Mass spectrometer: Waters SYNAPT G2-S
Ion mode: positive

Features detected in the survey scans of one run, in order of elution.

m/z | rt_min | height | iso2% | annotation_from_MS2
131.048 | 3.96 | 3.2e4 | - | C9H7O+
103.054 | 3.96 | 2.0e4 | - |
233.115 | 3.96 | 1.8e4 | - |
241.066 | 3.96 | 1.4e4 | - |
425.139 | 3.96 | 9.6e3 | - |
137.058 | 3.96 | 7.6e3 | - |
193.119 | 3.96 | 7.2e3 | - |
251.124 | 3.96 | 6.2e3 | - |
215.105 | 3.96 | 5.3e3 | - |
189.090 | 3.96 | 4.7e3 | - |
407.129 | 3.96 | 4.3e3 | - |
425.173 | 4.04 | 1.4e4 | - |
273.073 | 4.04 | 9.1e3 | - |
173.132 | 4.04 | 4.6e3 | - |
311.143 | 4.10 | 6.9e3 | - |
409.142 | 4.10 | 3.8e3 | - |
161.059 | 4.23 | 1.1e4 | - |
211.093 | 4.23 | 1.0e4 | - |
265.103 | 4.23 | 5.7e3 | - |
333.128 | 4.23 | 5.6e3 | - |
399.158 | 4.23 | 5.5e3 | - |
133.063 | 4.23 | 3.7e3 | - |
281.097 | 4.23 | 3.7e3 | - |
267.118 | 4.31 | 5.4e3 | - |
274.199 | 4.37 | 2.2e4 | - |
306.134 | 4.37 | 7.6e3 | - |
473.193 | 4.37 | 3.3e3 | - |
130.064 | 4.43 | 3.8e4 | - |
355.169 | 4.43 | 1.3e4 | - |
315.126 | 4.43 | 1.1e4 | - |
369.148 | 4.51 | 1.9e6 | - |
271.163 | 4.51 | 3.4e5 | - |
311.146 | 4.51 | 1.9e5 | - |
130.049 | 4.51 | 6.7e4 | - |
385.121 | 4.51 | 5.2e4 | - |
265.141 | 4.51 | 4.8e4 | - |
135.116 | 4.51 | 4.3e4 | - |
254.137 | 4.51 | 4.3e4 | - |
129.065 | 4.51 | 3.3e4 | - |
147.075 | 4.51 | 3.3e4 | - |
107.085 | 4.51 | 3.0e4 | - |
153.126 | 4.51 | 2.7e4 | - |
193.119 | 4.51 | 2.7e4 | - |
247.131 | 4.51 | 2.7e4 | - |
125.095 | 4.51 | 2.4e4 | - |
275.125 | 4.51 | 2.0e4 | - |
193.061 | 4.51 | 1.5e4 | - |
295.149 | 4.51 | 1.3e4 | - |
184.055 | 4.51 | 9.7e3 | - |
253.152 | 4.51 | 9.5e3 | - |
400.077 | 4.51 | 8.8e3 | - |
118.064 | 4.51 | 8.3e3 | - |
229.120 | 4.51 | 8.0e3 | - |
231.136 | 4.51 | 7.9e3 | - |
257.115 | 4.51 | 7.6e3 | - |
249.146 | 4.51 | 6.7e3 | - |
219.136 | 4.51 | 6.4e3 | - |
105.069 | 4.51 | 6.3e3 | - |
123.080 | 4.51 | 5.5e3 | - |
328.209 | 4.51 | 5.3e3 | - |
223.130 | 4.51 | 4.9e3 | - |
201.125 | 4.51 | 4.6e3 | - |
163.111 | 4.51 | 4.4e3 | - |
141.017 | 4.51 | 4.2e3 | - |
409.179 | 4.51 | 4.1e3 | - |
171.079 | 4.51 | 4.0e3 | - |
143.084 | 4.51 | 3.9e3 | - |
159.116 | 4.51 | 3.9e3 | - |
145.100 | 4.51 | 3.9e3 | - |
205.120 | 4.51 | 3.7e3 | - |
133.100 | 4.51 | 3.6e3 | - |
429.168 | 4.57 | 1.5e5 | 3 |
509.156 | 4.57 | 2.4e4 | - |
197.079 | 4.57 | 1.5e4 | - |
149.131 | 4.57 | 1.1e4 | - |
253.139 | 4.57 | 8.9e3 | - |
195.136 | 4.57 | 5.1e3 | - |
451.150 | 4.57 | 4.4e3 | - |
177.126 | 4.57 | 3.7e3 | - |
203.107 | 4.65 | 7.8e3 | - |
369.148 | 4.78 | 1.1e6 | - |
311.146 | 4.78 | 6.9e4 | - |
385.120 | 4.78 | 3.5e4 | - |
193.060 | 4.78 | 3.2e4 | - |
135.116 | 4.78 | 2.5e4 | - |
391.130 | 4.78 | 2.3e4 | - |
265.141 | 4.78 | 2.2e4 | - |
193.118 | 4.78 | 1.8e4 | - |
107.085 | 4.78 | 1.6e4 | - |
153.126 | 4.78 | 1.6e4 | - |
247.131 | 4.78 | 1.4e4 | - |
184.055 | 4.78 | 1.3e4 | - |
283.151 | 4.78 | 1.1e4 | - |
275.125 | 4.78 | 1.0e4 | - |
400.077 | 4.78 | 1.0e4 | - |
330.224 | 4.78 | 9.2e3 | - |
286.199 | 4.78 | 8.8e3 | - |
291.117 | 4.78 | 8.3e3 | - |
231.136 | 4.78 | 6.2e3 | - |
273.107 | 4.78 | 5.4e3 | - |
105.069 | 4.78 | 4.0e3 | - |
172.975 | 4.78 | 3.9e3 | - |
219.136 | 4.78 | 3.3e3 | - |
163.111 | 4.78 | 3.3e3 | - |
328.209 | 4.84 | 1.0e4 | - |
333.127 | 4.84 | 5.6e3 | - |
457.198 | 4.84 | 3.3e3 | - |
165.089 | 4.90 | 3.5e3 | - |
121.064 | 4.90 | 3.5e3 | - |
411.158 | 4.98 | 5.2e3 | - |
137.986 | 4.98 | 3.4e3 | - |
330.224 | 5.04 | 1.3e5 | - |
537.224 | 5.04 | 5.1e3 | - |
413.137 | 5.04 | 5.1e3 | - |
267.118 | 5.12 | 6.5e4 | - |
449.173 | 5.12 | 1.9e4 | - |
180.100 | 5.12 | 1.3e4 | - |
209.116 | 5.12 | 8.1e3 | - |
203.105 | 5.12 | 7.3e3 | - |
305.183 | 5.12 | 6.5e3 | - |
151.074 | 5.12 | 5.0e3 | - |
424.185 | 5.12 | 3.9e3 | - |
303.083 | 5.17 | 4.5e4 | - |
501.095 | 5.17 | 1.1e4 | - |
325.065 | 5.25 | 5.0e3 | - |
195.910 | 5.31 | 3.3e3 | - |
286.199 | 5.37 | 1.6e6 | - |
227.126 | 5.37 | 5.0e4 | - |
249.107 | 5.37 | 1.0e4 | - |
308.180 | 5.37 | 9.5e3 | - |
235.167 | 5.45 | 4.7e3 | - |
407.162 | 5.45 | 4.3e3 | - |
217.157 | 5.45 | 3.4e3 | - |
281.114 | 5.50 | 2.1e4 | - |
133.064 | 5.50 | 6.5e3 | - |
463.152 | 5.58 | 2.8e5 | - |
170.059 | 5.58 | 1.9e5 | - |
151.074 | 5.58 | 7.8e4 | - | C9H11O2+
247.130 | 5.58 | 3.0e4 | - |
497.136 | 5.58 | 2.9e4 | - |
330.224 | 5.58 | 2.6e4 | - |
229.120 | 5.58 | 8.3e3 | - |
115.053 | 5.58 | 8.0e3 | - |
123.080 | 5.58 | 7.8e3 | - |
363.101 | 5.58 | 7.2e3 | - |
485.134 | 5.58 | 6.6e3 | - |
175.074 | 5.58 | 4.9e3 | - |
180.100 | 5.64 | 9.3e3 | - |
433.191 | 5.64 | 3.7e3 | - |
407.162 | 5.72 | 5.6e3 | - |
425.137 | 5.72 | 3.5e3 | - |
371.164 | 5.78 | 4.3e4 | - |
328.208 | 5.78 | 1.3e4 | - |
295.151 | 5.78 | 7.8e3 | - |
313.161 | 5.78 | 5.1e3 | - |
286.198 | 5.84 | 6.9e4 | - |
486.228 | 5.84 | 1.1e4 | - |
247.094 | 5.84 | 9.6e3 | - |
311.144 | 5.84 | 4.9e3 | - |
125.095 | 5.84 | 4.1e3 | - |
369.148 | 5.92 | 2.1e4 | - |
365.189 | 5.92 | 6.1e3 | - |
409.178 | 5.92 | 3.5e3 | - |
473.193 | 5.92 | 3.3e3 | - |
565.255 | 5.98 | 7.3e4 | - |
313.213 | 5.98 | 3.3e4 | - |
295.203 | 5.98 | 2.7e4 | - |
450.171 | 5.98 | 2.1e4 | - |
298.198 | 5.98 | 2.0e4 | - |
489.243 | 5.98 | 1.2e4 | - |
469.199 | 5.98 | 1.0e4 | - |
283.203 | 5.98 | 8.3e3 | - |
308.183 | 5.98 | 7.7e3 | - |
423.159 | 5.98 | 3.5e3 | - |
278.173 | 6.06 | 5.6e5 | - |
330.224 | 6.06 | 3.3e5 | 3 |
454.202 | 6.06 | 2.0e5 | - | C22H32NO9+
476.184 | 6.06 | 7.7e4 | - |
288.214 | 6.06 | 6.8e4 | - |
463.152 | 6.06 | 3.6e4 | - |
165.090 | 6.06 | 3.3e4 | - |
151.074 | 6.06 | 1.6e4 | - |
478.169 | 6.06 | 1.5e4 | - |
247.131 | 6.06 | 1.1e4 | - |
356.239 | 6.06 | 1.0e4 | - |
372.234 | 6.06 | 8.1e3 | - |
201.125 | 6.06 | 7.3e3 | - |
229.121 | 6.06 | 6.8e3 | - |
203.105 | 6.06 | 6.7e3 | - |
293.133 | 6.06 | 6.4e3 | - |
435.157 | 6.06 | 5.4e3 | - |
229.141 | 6.06 | 5.1e3 | - |
137.095 | 6.06 | 3.9e3 | - |
253.141 | 6.12 | 2.9e4 | - |
314.219 | 6.12 | 2.6e4 | - |
455.183 | 6.12 | 1.5e4 | - |
501.224 | 6.12 | 1.5e4 | - |
532.203 | 6.12 | 8.8e3 | - |
275.123 | 6.12 | 8.8e3 | - |
334.197 | 6.12 | 8.3e3 | - |
